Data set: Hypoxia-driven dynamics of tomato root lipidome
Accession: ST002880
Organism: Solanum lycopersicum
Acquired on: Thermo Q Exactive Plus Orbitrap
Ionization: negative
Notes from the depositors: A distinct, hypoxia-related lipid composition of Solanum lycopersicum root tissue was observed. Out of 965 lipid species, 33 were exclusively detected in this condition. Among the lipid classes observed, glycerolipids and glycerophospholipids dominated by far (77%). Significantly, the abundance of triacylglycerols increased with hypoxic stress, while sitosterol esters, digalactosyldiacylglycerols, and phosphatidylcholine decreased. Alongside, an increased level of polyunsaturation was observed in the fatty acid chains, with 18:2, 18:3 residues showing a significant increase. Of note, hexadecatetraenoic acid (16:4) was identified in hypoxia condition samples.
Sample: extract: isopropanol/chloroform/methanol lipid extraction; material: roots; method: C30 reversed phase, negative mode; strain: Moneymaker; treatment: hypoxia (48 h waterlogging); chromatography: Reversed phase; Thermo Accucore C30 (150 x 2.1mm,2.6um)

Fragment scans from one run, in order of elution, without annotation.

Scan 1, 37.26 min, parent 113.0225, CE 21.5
mz_values = [68.9942]
intensity_values = [1.00]

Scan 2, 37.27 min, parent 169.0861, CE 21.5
mz_values = [71.0485,97.0643,100.8537,125.0959,134.8474,169.0860]
intensity_values = [0.09,0.06,0.04,1.00,0.06,0.37]

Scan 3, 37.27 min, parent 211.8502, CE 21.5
mz_values = [118.9229,179.8582,180.8583,211.8480]
intensity_values = [0.12,1.00,0.33,0.15]

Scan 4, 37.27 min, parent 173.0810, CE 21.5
mz_values = [59.0121,64.9154,70.0163,78.9530,88.1255,111.0802,112.9840,150.1763,156.8939,173.0810]
intensity_values = [0.07,0.04,0.05,0.06,0.05,0.55,0.15,0.05,0.08,1.00]

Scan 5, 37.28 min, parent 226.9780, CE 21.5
mz_values = [68.9942,112.9842]
intensity_values = [0.08,1.00]

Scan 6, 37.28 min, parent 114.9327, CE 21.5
mz_values = [68.9942,97.9298,99.9242,114.9327]
intensity_values = [0.74,0.09,0.38,1.00]

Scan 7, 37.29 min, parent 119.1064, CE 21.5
mz_values = [81.9375,100.9242,101.9225]
intensity_values = [0.31,1.00,0.44]

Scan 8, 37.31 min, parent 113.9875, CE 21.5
mz_values = [57.0329,59.0486,68.9942,69.9976,97.9298,113.9876]
intensity_values = [0.05,0.03,1.00,0.93,0.04,0.19]

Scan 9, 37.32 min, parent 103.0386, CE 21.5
mz_values = [54.0585,57.0330,59.0487,103.0387]
intensity_values = [0.05,1.00,0.26,0.15]

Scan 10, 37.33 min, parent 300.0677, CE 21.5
mz_values = [71.0790,71.0831,112.9842,141.1202,187.9408,211.9398,231.9309,255.9285]
intensity_values = [0.11,0.15,1.00,0.04,0.18,0.05,0.12,0.18]

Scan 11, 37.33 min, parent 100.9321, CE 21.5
mz_values = [99.9243,100.9245,100.9321,100.9446]
intensity_values = [0.37,0.58,1.00,0.89]

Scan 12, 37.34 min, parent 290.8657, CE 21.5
mz_values = [164.8879,258.8755,290.8666]
intensity_values = [0.10,1.00,0.04]

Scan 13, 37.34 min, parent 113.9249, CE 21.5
mz_values = [57.0330,59.0487,68.9942,69.9975,97.9300,113.9249]
intensity_values = [0.03,0.05,1.00,0.83,0.05,0.27]

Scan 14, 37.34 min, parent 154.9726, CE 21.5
mz_values = [58.9900,60.9855,68.9941,112.9842]
intensity_values = [0.13,0.22,0.17,1.00]

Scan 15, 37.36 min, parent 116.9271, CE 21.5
mz_values = [70.9058,73.0278,99.9243,100.9244,116.9271]
intensity_values = [0.01,0.01,0.10,0.01,1.00]

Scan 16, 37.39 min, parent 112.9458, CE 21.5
mz_values = [68.9942]
intensity_values = [1.00]

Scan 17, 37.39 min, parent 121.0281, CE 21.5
mz_values = [55.6738,62.6981,70.3806,70.3848,85.4230,93.4784,115.1377,121.0282]
intensity_values = [0.03,0.03,0.08,0.22,0.03,0.03,0.03,1.00]

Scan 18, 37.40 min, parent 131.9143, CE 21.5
mz_values = [57.9962,99.9245,100.9321,115.9193,126.0985]
intensity_values = [0.04,0.11,0.07,1.00,0.04]

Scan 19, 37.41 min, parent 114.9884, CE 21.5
mz_values = [64.0544,68.9942,97.9297,97.9544,99.9242,114.9886]
intensity_values = [0.05,1.00,0.13,0.05,0.63,0.14]

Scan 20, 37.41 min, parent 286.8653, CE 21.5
mz_values = [69.9081,112.9842,160.8878,254.8753]
intensity_values = [0.34,0.08,0.09,1.00]

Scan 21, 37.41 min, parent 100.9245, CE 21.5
mz_values = [79.8937,100.9245]
intensity_values = [0.03,1.00]

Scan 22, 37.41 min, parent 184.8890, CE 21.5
mz_values = [140.8987,141.0909,154.9684,156.8936,184.8883]
intensity_values = [0.69,0.36,0.05,1.00,0.28]

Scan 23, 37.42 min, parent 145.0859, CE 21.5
mz_values = [83.0486,99.9242,100.9321,101.0593,101.9321,115.9193,116.9193,116.9269,145.0855]
intensity_values = [0.07,0.03,0.37,0.08,0.04,1.00,0.12,0.03,0.07]

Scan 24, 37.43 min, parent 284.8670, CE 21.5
mz_values = [112.9843,158.8893,252.8770,284.8676]
intensity_values = [0.14,0.11,1.00,0.05]

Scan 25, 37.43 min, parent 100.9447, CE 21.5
mz_values = [70.1019,100.9446]
intensity_values = [0.21,1.00]

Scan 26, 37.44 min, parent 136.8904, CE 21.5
mz_values = [56.0556,71.0795,71.0836,93.0331,93.0442,136.8905]
intensity_values = [0.03,0.05,0.14,0.13,0.10,1.00]

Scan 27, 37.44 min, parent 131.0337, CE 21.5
mz_values = [60.0459,85.0642,87.0435,99.9243,113.9247,131.0332]
intensity_values = [0.31,0.62,0.96,0.47,1.00,0.40]

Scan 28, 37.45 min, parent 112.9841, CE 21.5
mz_values = [68.9942,112.9842]
intensity_values = [1.00,0.09]

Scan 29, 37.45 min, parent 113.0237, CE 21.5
mz_values = [68.9942]
intensity_values = [1.00]

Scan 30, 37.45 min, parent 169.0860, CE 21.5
mz_values = [71.0489,115.8848,125.0958,169.0860]
intensity_values = [0.07,0.04,1.00,0.30]

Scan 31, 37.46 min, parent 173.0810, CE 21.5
mz_values = [59.0123,78.9533,111.0799,112.9841,173.0812]
intensity_values = [0.10,0.06,0.43,0.14,1.00]

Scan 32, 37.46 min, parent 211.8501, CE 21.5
mz_values = [118.9227,179.8584,180.8581,211.8481]
intensity_values = [0.20,1.00,0.38,0.16]

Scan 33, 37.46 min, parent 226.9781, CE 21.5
mz_values = [68.9942,112.9842]
intensity_values = [0.07,1.00]

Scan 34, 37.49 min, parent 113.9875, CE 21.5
mz_values = [57.0330,59.0487,68.9942,69.9975,97.9298,113.9875]
intensity_values = [0.04,0.05,1.00,0.94,0.03,0.18]

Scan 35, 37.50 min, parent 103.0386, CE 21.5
mz_values = [57.0330,58.9933,59.0486,91.9078,103.0384]
intensity_values = [1.00,0.07,0.30,0.06,0.19]

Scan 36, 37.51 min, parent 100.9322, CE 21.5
mz_values = [99.9242,100.9245,100.9322,100.9446]
intensity_values = [0.41,0.63,1.00,0.99]

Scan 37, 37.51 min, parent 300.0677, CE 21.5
mz_values = [71.0807,112.9842,114.8853,131.1384,187.9407,231.9304,243.9288,254.9193,255.9292]
intensity_values = [0.26,1.00,0.04,0.05,0.18,0.16,0.08,0.06,0.21]

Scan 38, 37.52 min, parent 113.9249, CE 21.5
mz_values = [57.0331,59.0486,68.9942,69.9976,97.9300,113.9249]
intensity_values = [0.03,0.05,1.00,0.91,0.03,0.26]

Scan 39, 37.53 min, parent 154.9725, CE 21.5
mz_values = [58.9899,60.9856,68.9942,112.9842]
intensity_values = [0.10,0.21,0.17,1.00]

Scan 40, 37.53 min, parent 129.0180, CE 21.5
mz_values = [71.0480,71.0522,74.8841,85.0279,129.0185]
intensity_values = [0.40,1.00,0.26,0.51,0.30]

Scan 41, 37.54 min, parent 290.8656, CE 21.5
mz_values = [164.8877,258.8755]
intensity_values = [0.11,1.00]

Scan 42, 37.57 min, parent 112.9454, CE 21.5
mz_values = [68.9942]
intensity_values = [1.00]

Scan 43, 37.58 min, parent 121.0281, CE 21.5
mz_values = [50.2910,54.9115,70.5938,70.5981,74.7350,121.0281]
intensity_values = [0.03,0.03,0.15,0.10,0.03,1.00]

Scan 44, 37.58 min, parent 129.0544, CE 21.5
mz_values = [50.5725,50.6302,56.1160,59.6074,70.8474,70.8515,73.7400,85.0281,129.0538]
intensity_values = [0.32,0.28,0.27,0.26,0.70,1.00,0.32,0.69,0.31]

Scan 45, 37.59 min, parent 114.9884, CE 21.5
mz_values = [68.9942,69.8778,97.9298,99.9243,114.9884]
intensity_values = [1.00,0.22,0.17,0.66,0.11]

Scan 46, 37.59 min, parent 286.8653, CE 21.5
mz_values = [112.9841,119.1496,160.8881,254.8751]
intensity_values = [0.10,0.03,0.12,1.00]

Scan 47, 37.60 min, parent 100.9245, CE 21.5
mz_values = [69.9061,69.9104,100.9245]
intensity_values = [0.16,0.18,1.00]

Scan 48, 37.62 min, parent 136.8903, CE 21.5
mz_values = [79.0433,93.0330,93.0441,136.8905]
intensity_values = [0.03,0.12,0.09,1.00]

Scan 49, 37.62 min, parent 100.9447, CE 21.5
mz_values = [50.0675,100.9446]
intensity_values = [0.02,1.00]

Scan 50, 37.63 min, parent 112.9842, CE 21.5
mz_values = [68.9942,112.9842]
intensity_values = [1.00,0.11]

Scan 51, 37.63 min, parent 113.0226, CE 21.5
mz_values = [68.9942]
intensity_values = [1.00]

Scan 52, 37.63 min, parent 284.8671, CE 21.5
mz_values = [112.9842,158.8892,252.8771,284.8665]
intensity_values = [0.14,0.11,1.00,0.03]

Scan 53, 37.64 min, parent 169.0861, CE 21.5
mz_values = [50.8960,71.0489,86.9420,125.0594,125.0959,169.0857]
intensity_values = [0.05,0.08,0.05,0.07,1.00,0.43]

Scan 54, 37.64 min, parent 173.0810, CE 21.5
mz_values = [55.0475,59.0122,61.9462,78.9530,101.0460,111.0803,112.9843,129.8778,156.8932,173.0809]
intensity_values = [0.05,0.06,0.07,0.07,0.05,0.57,0.10,0.07,0.08,1.00]

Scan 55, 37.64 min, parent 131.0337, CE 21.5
mz_values = [53.9369,87.0436,94.0696,99.9239,105.8504,113.9248,131.0338]
intensity_values = [0.23,1.00,0.21,0.47,0.23,0.88,0.57]

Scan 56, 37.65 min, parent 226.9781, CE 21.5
mz_values = [68.9942,112.9842]
intensity_values = [0.08,1.00]

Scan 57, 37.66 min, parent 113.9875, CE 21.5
mz_values = [57.0331,59.0486,68.9942,69.9976,71.0167,97.9298,113.9876]
intensity_values = [0.04,0.04,1.00,0.93,0.09,0.03,0.19]

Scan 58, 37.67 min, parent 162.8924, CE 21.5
mz_values = [101.9226,118.9914,119.0494,162.8925]
intensity_values = [0.03,0.02,0.03,1.00]

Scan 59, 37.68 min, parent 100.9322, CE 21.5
mz_values = [99.9242,100.9245,100.9321,100.9446]
intensity_values = [0.32,0.51,1.00,0.82]

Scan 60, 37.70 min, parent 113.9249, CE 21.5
mz_values = [59.0487,68.9942,69.9976,97.9299,113.9249]
intensity_values = [0.06,1.00,0.94,0.04,0.27]

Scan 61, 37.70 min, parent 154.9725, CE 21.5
mz_values = [58.9900,60.9856,68.9943,112.9842]
intensity_values = [0.10,0.22,0.18,1.00]

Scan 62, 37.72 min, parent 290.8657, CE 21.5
mz_values = [71.0506,164.8884,258.8756]
intensity_values = [0.06,0.09,1.00]

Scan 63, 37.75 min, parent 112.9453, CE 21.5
mz_values = [68.9942]
intensity_values = [1.00]
